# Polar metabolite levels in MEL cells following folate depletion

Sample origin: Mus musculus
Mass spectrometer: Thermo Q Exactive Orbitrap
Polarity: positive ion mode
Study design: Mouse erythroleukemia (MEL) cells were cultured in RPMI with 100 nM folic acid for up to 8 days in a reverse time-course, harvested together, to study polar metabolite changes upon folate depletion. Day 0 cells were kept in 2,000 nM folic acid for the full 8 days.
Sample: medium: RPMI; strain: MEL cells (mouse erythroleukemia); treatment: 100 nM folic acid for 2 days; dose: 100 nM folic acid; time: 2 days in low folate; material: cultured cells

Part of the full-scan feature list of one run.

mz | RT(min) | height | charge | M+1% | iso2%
234.097 | 5.89 | 4.2e5 | - | - | -
300.120 | 5.89 | 2.0e5 | - | - | -
143.056 | 5.89 | 1.1e5 | - | - | -
235.913 | 5.89 | 8.8e4 | - | - | -
223.093 | 5.92 | 7.0e5 | 1 | 12 | -
144.065 | 5.92 | 4.3e5 | - | - | -
130.086 | 5.92 | 3.6e5 | - | - | -
273.119 | 5.92 | 3.3e5 | - | - | -
146.053 | 5.92 | 2.4e5 | - | - | -
131.053 | 5.92 | 2.3e5 | - | - | -
297.165 | 5.92 | 1.5e5 | - | - | -
252.108 | 5.92 | 1.2e5 | - | - | -
400.243 | 5.92 | 8.4e4 | - | - | -
214.126 | 5.92 | 7.9e4 | - | - | -
151.012 | 5.92 | 7.8e4 | - | - | -
342.049 | 5.92 | 7.3e4 | - | - | -
399.236 | 5.92 | 7.0e4 | - | - | -
206.040 | 5.94 | 3.0e5 | - | - | -
132.097 | 5.94 | 2.7e5 | - | - | -
128.058 | 5.94 | 1.5e5 | - | - | -
115.061 | 5.94 | 1.2e5 | - | - | -
360.977 | 5.94 | 9.9e4 | - | - | -
274.089 | 5.94 | 9.4e4 | - | - | -
134.032 | 5.94 | 9.3e4 | - | - | -
570.457 | 5.94 | 9.2e4 | - | - | -
138.055 | 5.94 | 9.1e4 | - | - | -
371.326 | 5.94 | 9.0e4 | - | - | -
400.207 | 5.94 | 8.7e4 | - | - | -
165.084 | 5.94 | 8.4e4 | - | - | -
125.082 | 5.94 | 7.7e4 | - | - | -
126.066 | 5.94 | 7.5e4 | - | - | -
222.014 | 5.94 | 6.9e4 | - | - | -
794.545 | 5.94 | 6.9e4 | - | - | -
141.123 | 5.94 | 6.8e4 | - | - | -
162.020 | 5.96 | 2.0e5 | - | - | -
200.032 | 5.96 | 1.8e5 | - | - | -
162.064 | 5.96 | 1.5e5 | - | - | -
91.743 | 5.96 | 1.3e5 | - | - | -
138.122 | 5.96 | 1.1e5 | - | - | -
162.144 | 5.96 | 1.1e5 | - | - | -
